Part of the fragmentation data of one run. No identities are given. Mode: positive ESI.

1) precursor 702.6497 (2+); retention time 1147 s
<x>385.3289 384.3256 402.3556 105.0697 401.3520 358.3096 131.0853 117.0697 356.3015 666.6013 355.2982 145.1013 375.3367 132.0887 367.2957 368.3027 106.0733 122.0962 118.0732 173.1322 95.0855 83.0853 187.1483 201.1635 215.1788 81.0698 339.2900 91.9910 69.0698 159.1171 171.1165 181.1012 639.5854 143.0854 109.1009 157.1010</x>
<rel_int>999 934 441 425 425 304 297 193 134 127 116 109 82 77 74 71 59 53 51 44 42 41 40 39 39 35 34 33 30 30 30 29 29 28 27 25</rel_int>

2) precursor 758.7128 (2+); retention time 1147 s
<x>184.0733 414.3725 74.0964 384.3260 105.0698 401.3526 57.0701 431.3990 71.0855 131.0853 386.3406 85.1012 617.5629 185.0769 695.6433 86.0964 117.0697 355.2973 60.0436 122.0963 412.3574 81.0697 86.1047 145.1010 125.0001 95.0858 403.3643 58.0653 201.1644 218.9591 93.0695 468.1212 185.3974 83.0856 93.4277 301.5270</x>
<rel_int>999 650 489 406 330 183 171 125 113 91 84 83 76 74 68 66 65 49 42 40 40 30 29 29 26 25 23 23 22 21 20 19 18 18 18 18</rel_int>

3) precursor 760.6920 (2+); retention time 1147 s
<x>184.0732 384.3257 401.3523 86.0963 105.0698 665.5963 131.0854 60.0809 355.2993 117.0699 124.9998 74.0963 185.0768 367.2990 59.0605 60.0557 57.0699 145.1010 415.3723</x>
<rel_int>999 234 126 47 46 41 33 31 24 24 23 22 19 17 15 15 13 11 11</rel_int>

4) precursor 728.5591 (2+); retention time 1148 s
<x>384.3251 337.2729 184.0732 401.3518 105.0698 81.0699 131.0853 95.0855 339.2900 365.3029 69.0699 355.2985 386.3401 67.0543 83.0853 109.1011 117.0696 392.2906 97.1011 135.1165 121.1010 107.0856 665.5974 364.2609 294.3147 123.1171 145.1011 57.0701 403.3680 55.0543 85.1011 122.0961 382.3882 133.1016 149.1325 647.6348</x>
<rel_int>999 712 616 446 410 219 218 209 208 182 180 176 175 159 145 138 125 121 111 100 100 92 84 75 74 73 68 64 63 60 59 58 57 53 50 49</rel_int>

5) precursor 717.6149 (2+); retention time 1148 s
<x>105.0698 384.3254 387.3440 386.3421 401.3517 385.3278 417.3463 382.3118 372.3235 399.3350 131.0855 400.3199 355.2982 404.3705 402.3553 117.0697 122.0961 145.1012 663.5795 106.0732 681.5865 668.6113 97.1011 95.0852 365.2766 120.0808 376.3421 359.3129 403.3636 143.0859 384.2769 83.0854 215.1787 314.2481 398.8106 373.3316</x>
<rel_int>999 973 502 496 426 371 285 237 233 213 197 183 170 146 144 143 140 128 127 99 85 84 79 76 76 72 67 62 61 60 59 57 57 54 52 52</rel_int>

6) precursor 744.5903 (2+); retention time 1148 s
<x>184.0732 386.3409 384.3254 105.0697 401.3519 403.3674 60.0810 86.0964 355.2973 131.0851 122.0965 382.3108 400.3581 667.6077 117.0696 59.0606 399.3349 124.9997 95.0852 367.3001 384.2757 60.0558 143.0852 120.0805 628.1739 529.2341 417.3476 425.4268 216.0112 201.1656 385.8438 81.0696 104.0003 115.1321 76.0092 53.9509</x>
<rel_int>999 504 392 257 179 123 114 75 74 60 54 46 43 42 39 36 31 27 22 22 21 20 16 16 16 15 15 15 15 15 14 14 13 13 12 12</rel_int>

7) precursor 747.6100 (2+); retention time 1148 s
<x>385.3288 384.3253 184.0731 402.3550 401.3522 666.5998 105.0697 131.0854 117.0697 356.3019 355.2991 185.0767 145.1008 368.3028 106.0732 122.0962 132.0888 367.2992 86.0963 187.1482 118.0732 201.1636 143.0855 215.1789 95.0853 173.1324 91.9973 146.1041 202.1671 124.9992 665.5977 353.2828 109.1014 97.1007 286.2153 159.1166</x>
<rel_int>999 837 786 532 437 285 234 223 192 120 106 106 63 56 52 51 46 41 39 36 34 34 29 28 27 26 26 24 23 23 21 21 20 18 17 17</rel_int>

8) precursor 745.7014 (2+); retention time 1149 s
<x>184.0732 384.3254 387.3446 385.3281 401.3529 386.3402 105.0698 185.0767 131.0852 402.3535 404.3716 60.0809 117.0699 403.3691 355.2978 86.0962 122.0960 215.1816 400.3546 668.6138 106.0732 695.4955 145.1007 354.5795 225.2715 118.0732 694.8756 383.3112 165.2061 125.0000 225.5644 173.1310 90.7365 223.3884</x>
<rel_int>999 403 364 264 235 232 223 113 108 107 89 83 79 68 66 64 52 42 41 40 39 36 34 33 32 31 30 30 30 29 29 28 28 25</rel_int>

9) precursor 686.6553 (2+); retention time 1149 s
<x>105.0698 386.3410 387.3444 385.3290 358.3099 384.3253 403.3671 402.3551 106.0731 404.3720 131.0852 117.0697 122.0963 401.3520 356.3029 355.3006 145.1010 375.3355 132.0886 118.0731 81.0698 668.6142 201.1635 641.5978 95.0852 83.0854 368.3044 123.0996 146.1046 120.0808 123.1164 91.0541 109.1008 173.1333 67.0543 143.0860</x>
<rel_int>999 998 848 470 390 338 166 135 121 115 113 110 98 91 68 53 50 43 42 33 27 26 26 26 25 25 24 23 22 21 20 20 20 20 19 18</rel_int>

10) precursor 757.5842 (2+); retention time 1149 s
<x>184.0733 71.0855 57.0701 85.1011 60.0438 616.5703 86.0963 330.2804 91.9978 95.0851 105.0695 185.0769 93.0699 69.0699 203.1801 320.6308 71.9777 124.9998 778.9687 119.0858 367.4257 144.1488 78.0543 121.1886 266.7385 131.0857 81.0699 60.3087 267.2055 99.1164 238.9530 272.5414 176.9806 121.1011 75.9813 91.0542</x>
<rel_int>999 406 335 326 164 142 76 49 47 41 37 36 34 32 31 27 27 27 27 26 26 25 25 25 24 24 24 23 23 23 22 22 22 20 20 20</rel_int>

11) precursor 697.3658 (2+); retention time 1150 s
<x>100.1123 381.3812 379.3665 397.3797 643.6124 661.6245 364.3536 81.0701 420.3179 399.8183 105.0699 85.1009 71.0853 93.0140 85.2223 89.9456 100.1177 217.8999 103.4128 53.7816 68.0797 71.9366 53.3283</x>
<rel_int>999 993 616 432 424 332 315 233 211 207 201 196 195 189 184 183 179 174 167 161 160 157 147</rel_int>

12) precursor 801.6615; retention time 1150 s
<x>184.0733 86.0963 185.0768 124.9996 60.0808 186.0778</x>
<rel_int>999 82 40 29 11 10</rel_int>

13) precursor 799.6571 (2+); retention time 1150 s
<x>184.0733 86.0964 124.9997 185.0769 60.0809 115.1230 104.1069</x>
<rel_int>999 72 40 35 16 13 12</rel_int>

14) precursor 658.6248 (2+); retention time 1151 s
<x>358.3098 105.0698 386.3412 359.3131 385.3296 375.3361 384.3262 403.3668 122.0965 402.3540 131.0854 376.3403 106.0733 401.3525 356.3012 91.9914 117.0696 640.5880 266.2466 355.3009 118.0732 201.1645 109.1011 190.1230 111.1163 97.1009 151.3206 198.3808 338.2881 132.0894 272.2681 635.5395 410.0398 101.0592 95.0856 397.3059</x>
<rel_int>999 866 728 308 167 138 114 97 95 52 47 45 44 37 27 27 23 20 20 20 17 15 14 14 14 13 13 13 13 13 12 12 12 12 12 12</rel_int>

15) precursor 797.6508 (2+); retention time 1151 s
<x>184.0733 86.0964 185.0766 124.9997 60.0809 97.0761 656.5614 104.1068</x>
<rel_int>999 77 58 25 16 14 12 12</rel_int>

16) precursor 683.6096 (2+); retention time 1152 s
<x>384.3255 382.3865 647.6350 100.1120 383.3899 381.3832 105.0698 401.3524 131.0854 101.1152 365.3599 117.0698 355.2985 366.3635 117.1384 145.1012 364.3563 386.3416 83.0855 187.1484 159.1168 367.2976 645.6281 122.0963 81.0700 173.1323 201.1631 95.0856 109.1012 382.3128 381.3349 143.0849 272.2000 183.1173 118.1423 314.2506</x>
<rel_int>999 962 954 639 639 456 327 275 205 205 203 195 141 140 111 97 77 57 52 49 47 43 41 40 40 40 39 38 37 33 29 27 27 24 24 24</rel_int>

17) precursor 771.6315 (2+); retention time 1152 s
<x>184.0733 86.0963 185.0766 124.9994 630.5478 81.0697 60.0808 342.3088 341.3038 57.0700 71.0855 67.0542 95.0855 93.0700 85.1013</x>
<rel_int>999 84 38 30 30 18 16 15 14 13 13 11 11 11 10</rel_int>

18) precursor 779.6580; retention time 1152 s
<x>184.0733 86.0963 185.0773 124.9996 638.5875 60.0809 186.0770</x>
<rel_int>999 75 50 26 18 16 14</rel_int>

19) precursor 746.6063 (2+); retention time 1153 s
<x>384.3255 401.3522 184.0733 105.0698 665.5969 131.0854 355.2996 117.0697 605.5472 145.1011 367.2989 187.1478 122.0965 95.0855 201.1640 173.1323 81.0700 386.3403 86.0962 159.1164 143.0853 83.0855 97.1010 91.9915 215.1804 71.0855 120.0806 69.0698 286.2168 67.0541 109.1011 257.1891 155.0852 300.2294 157.1019 353.2834</x>
<rel_int>999 558 292 164 157 147 132 101 61 61 59 34 33 31 27 23 22 20 20 19 18 17 16 16 16 15 15 15 14 14 13 13 13 12 11 10</rel_int>

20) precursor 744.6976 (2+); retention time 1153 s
<x>184.0733 386.3412 384.3258 401.3524 105.0698 403.3676 60.0809 131.0853 86.0964 355.2984 667.6071 117.0698 400.3566 122.0963 603.5302 382.3115 399.3351 95.0856 414.3723 59.0605 386.2908 125.0000 417.3404 145.1010 681.5900 663.5753 69.0700 97.1012 83.0854 367.3002 121.1008 101.0597 187.1480 58.0652 61.4277 737.0192</x>
<rel_int>999 692 619 374 298 209 115 97 92 81 77 73 72 67 62 53 53 46 46 41 40 36 32 32 29 27 26 25 25 24 23 23 22 21 21 21</rel_int>

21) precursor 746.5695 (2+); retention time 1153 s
<x>384.3254 401.3520 184.0732 105.0697 665.5963 355.2991 131.0854 117.0697 605.5493 145.1010 367.2990 122.0962 95.0854 201.1635 187.1478 159.1164 81.0699 173.1323 83.0853 109.1011 86.0962 143.0852 69.0699 215.1789 57.0701 97.1010 71.0855 67.0541 120.0807 157.1008 337.2887 353.2823 123.1165 271.2063 286.2167</x>
<rel_int>999 579 303 169 157 134 131 97 55 53 49 33 30 27 27 25 23 23 22 22 20 18 17 17 17 16 16 15 15 13 13 13 12 11 11</rel_int>

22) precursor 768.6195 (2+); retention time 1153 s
<x>184.0732 627.5338 341.3047 185.0773 86.0963 95.0853 71.0854 57.0700 81.0697 119.0855 125.0000 203.1790 186.0785 341.2665 67.0543 91.0542 85.1012 107.0851 120.9655 267.2672 109.1011 105.0700 97.1013 117.0697 79.0538 133.1000 121.1011 83.0853</x>
<rel_int>999 194 187 73 69 35 32 31 31 27 26 22 19 16 16 15 15 15 14 14 13 13 12 12 12 10 10 10</rel_int>

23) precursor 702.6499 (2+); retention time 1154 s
<x>385.3291 384.3255 105.0698 402.3553 401.3519 358.3103 131.0853 117.0697 356.3028 666.5995 355.2982 145.1010 375.3362 122.0962 106.0730 132.0890 367.2990 159.1168 187.1480 368.3018 95.0856 173.1324 143.0855 118.0728 215.1796 83.0855 157.1011 109.1011 81.0698 91.9981 69.0699 216.1815 146.1048 188.1511 271.2043 120.0809</x>
<rel_int>999 908 452 440 383 236 231 221 135 134 123 99 80 77 64 64 55 51 45 44 42 42 42 39 30 29 27 27 27 25 24 23 22 22 21 21</rel_int>

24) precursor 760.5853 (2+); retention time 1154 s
<x>184.0733 384.3256 401.3518 105.0698 86.0962 131.0854 60.0809 619.5976 355.3004 665.5988 117.0700 185.0765 124.9998 74.0962 145.1008 415.3755 95.0853 59.0603 91.9982 201.1634 416.3785 60.0558 81.0699 122.0963 385.3307 187.1480 386.3324 696.1894 109.1009 97.1014 590.2570 695.5885 538.3981 414.3725 215.1774</x>
<rel_int>999 390 210 85 74 64 56 52 52 48 44 37 36 26 24 21 19 16 15 14 14 14 13 13 13 12 12 11 11 11 11 11 10 10 10</rel_int>

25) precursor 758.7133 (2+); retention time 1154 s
<x>184.0733 414.3725 384.3254 74.0963 105.0698 401.3515 617.5893 431.3981 131.0853 386.3415 86.0962 355.2983 122.0962 57.0700 117.0695 185.0761 412.3554 695.6382 95.0855 215.1766 71.0855 58.0653 367.3000 429.3845 81.0696 418.9876 474.3934 85.1012 113.0391 109.1003 158.9090 159.1171 168.9158 69.0697 83.0851 120.9813</x>
<rel_int>999 825 564 521 379 235 213 161 104 99 94 80 68 63 57 52 51 51 49 46 45 43 38 38 36 36 36 35 33 32 31 31 30 30 29 29</rel_int>

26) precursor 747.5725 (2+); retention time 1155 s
<x>385.3288 384.3255 402.3555 401.3519 184.0732 606.5529 105.0698 666.6013 131.0853 117.0697 356.3010 95.0854 355.2986 69.0700 71.0856 145.1008 57.0701 83.0855 97.1011 81.0698 109.1010 106.0731 132.0889 368.3026 185.0765 122.0964 123.1162 135.1165 215.1792 85.1010 367.2968 187.1476 118.0730 201.1645 67.0542 159.1170</x>
<rel_int>999 828 541 465 386 381 255 250 193 145 118 115 115 73 71 70 70 68 65 64 58 57 54 50 48 44 40 37 35 34 33 33 33 32 30 29</rel_int>

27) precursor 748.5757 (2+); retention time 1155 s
<x>385.3288 607.5555 386.3318 384.3253 184.0732 402.3554 403.3584 401.3518 105.0698 667.6036 131.0853 95.0855 71.0855 117.0698 57.0701 81.0698 83.0854 356.3012 109.1011 85.1010 97.1012 69.0698 106.0731 145.1011 118.0731 355.2990 132.0888 121.1011 357.3049 123.1167 67.0542 368.3025 111.1166 96.0885 185.0769 135.1162</x>
<rel_int>999 719 560 510 506 505 282 276 268 241 223 192 160 154 140 134 126 123 120 118 106 97 95 87 80 79 77 77 67 65 61 59 58 57 57 56</rel_int>

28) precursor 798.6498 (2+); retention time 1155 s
<x>184.0732 86.0964 185.0767 124.9998 60.0809</x>
<rel_int>999 76 56 29 16</rel_int>

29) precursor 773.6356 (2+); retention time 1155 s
<x>184.0733 86.0964 185.0764 124.9997 632.5638 60.0810</x>
<rel_int>999 67 45 34 31 18</rel_int>

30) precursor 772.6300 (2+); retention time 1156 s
<x>184.0733 631.5619 86.0964 185.0771 124.9996 95.0854 81.0698 97.1010 69.0699 60.0809 83.0853 135.1166 121.1011 67.0541 109.1011 104.1070 55.0543 265.2519 111.1168</x>
<rel_int>999 86 76 46 37 30 27 22 22 21 16 15 15 14 13 13 13 13 10</rel_int>

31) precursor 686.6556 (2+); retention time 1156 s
<x>386.3412 105.0698 358.3099 387.3448 385.3294 384.3252 403.3672 375.3361 122.0963 402.3553 401.3525 404.3695 131.0851 106.0733 117.0698 145.1009 356.3013 355.2992 668.6140 358.2642 81.0699 132.0886 83.0851 294.2791 484.3118 218.1531 173.1318 97.1011 120.0800 645.8092 135.1169 368.3011 123.1167 714.9979 95.0855 163.3259</x>
<rel_int>999 759 530 521 310 209 138 109 103 99 82 81 78 71 52 37 33 33 27 25 25 24 20 20 19 18 17 16 15 15 14 14 14 14 14 13</rel_int>

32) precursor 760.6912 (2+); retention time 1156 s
<x>184.0733 384.3259 401.3527 619.5956 105.0698 86.0961 665.5983 355.2986 60.0808 131.0857 185.0763 117.0698 83.0856 74.0961 124.9998 145.1010 95.0855 81.0698 109.1014 415.3786 91.9912 367.2999 59.0605 69.0699 67.0543 187.1474 57.0700 121.1008 416.3759 414.3688 60.0558 272.2000 470.8530 99.0984</x>
<rel_int>999 356 186 152 74 58 57 57 53 50 43 37 34 33 33 29 25 21 20 18 16 16 16 15 15 13 12 12 11 11 11 10 10 10</rel_int>

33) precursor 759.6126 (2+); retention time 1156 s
<x>184.0732 618.5934 74.0962 86.0963 415.3750 414.3721 95.0854 105.0700 385.3285 69.0700 124.9994 59.0605 384.3261 97.1012 83.0854 109.1009 121.1011 60.0804 401.3535 135.1165 71.0853 81.0700 67.0543 57.0700 402.3562 618.6942 308.2936 185.0759 73.0921 99.0987 59.0767 106.0733 772.1423 91.9915 75.0992 265.2509</x>
<rel_int>999 308 97 92 71 64 51 48 44 42 36 35 35 31 30 29 28 27 24 23 21 21 21 21 19 18 17 17 16 16 15 15 15 14 14 14</rel_int>

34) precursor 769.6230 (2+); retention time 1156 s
<x>184.0733 86.0963 628.5342 185.0775 342.3077 341.3046 124.9996 60.0809 164.0078 95.0850 628.6216 81.0698 186.0774 120.9657</x>
<rel_int>999 53 52 50 29 27 27 14 13 13 11 11 11 11</rel_int>

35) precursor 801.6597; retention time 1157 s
<x>184.0733 86.0963 185.0769 124.9997 60.0809</x>
<rel_int>999 86 44 37 14</rel_int>

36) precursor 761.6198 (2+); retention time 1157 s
<x>184.0733 620.5997 385.3286 384.3258 185.0768 402.3556 401.3512 86.0962 95.0855 60.0806 81.0699 105.0697 666.5983 97.1011 69.0699 109.1011 131.0855 117.0699 67.0542 265.2532 83.0852 124.9998 90.1180 93.0695 620.5034 75.0992 87.0991 398.3411 115.1219 651.4579 529.9275 85.1011 270.9924 99.0991 74.0957 173.1308</x>
<rel_int>999 455 235 177 133 133 112 90 75 74 67 66 57 51 46 41 40 35 34 31 30 30 27 27 27 26 23 23 22 21 21 20 20 20 20 20</rel_int>

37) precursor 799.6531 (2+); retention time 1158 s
<x>184.0733 86.0963 185.0766 124.9997 60.0810</x>
<rel_int>999 76 42 34 15</rel_int>

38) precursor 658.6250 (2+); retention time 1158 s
<x>358.3098 105.0698 386.3411 359.3132 385.3281 384.3259 375.3361 403.3685 122.0964 376.3384 402.3567 106.0732 401.3509 131.0853 145.1010 117.0698 81.0698 294.2768 599.9868 356.3022 95.0855 118.0734 93.8158 380.5634 173.1321 357.9470 261.8443 163.6599 150.7498 272.6313 69.0700 85.4104 59.0489 83.0853 64.2487 50.7285</x>
<rel_int>999 909 698 404 229 143 134 120 102 93 82 62 47 42 32 26 25 24 22 22 21 21 21 20 19 19 17 17 16 15 15 14 14 14 13 13</rel_int>

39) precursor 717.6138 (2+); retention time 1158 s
<x>384.3248 105.0697 387.3440 401.3524 386.3428 372.3263 131.0856 417.3478 385.3286 117.0695 382.3096 399.3359 355.2981 122.0962 402.3554 145.1010 668.6161 83.0854 155.0854 663.5757 340.2889 339.2889 681.5843 400.3186 404.3694 215.1793 365.2825 157.1006 95.0856 184.0737 171.1163 358.3092 81.0699 120.0809 187.1490 344.3103</x>
<rel_int>999 950 510 449 336 290 259 258 238 234 211 186 183 170 145 120 103 92 88 86 86 86 84 82 75 70 69 68 64 56 55 53 52 50 50 50</rel_int>

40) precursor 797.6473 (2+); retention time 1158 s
<x>184.0733 86.0963 185.0768 124.9998 60.0808 104.1069</x>
<rel_int>999 81 47 33 18 10</rel_int>

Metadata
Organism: Homo sapiens
Mass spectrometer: Thermo Q Exactive Orbitrap
Genotype: wild type
Method: reversed phase C30, positive mode
Strain: A549
Time: 24 hours
Material: lung cancer cells
This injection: chromatography: Reversed phase; Phenomenex Kinetex C18 (150 x 2.1mm,2.6um)
Project: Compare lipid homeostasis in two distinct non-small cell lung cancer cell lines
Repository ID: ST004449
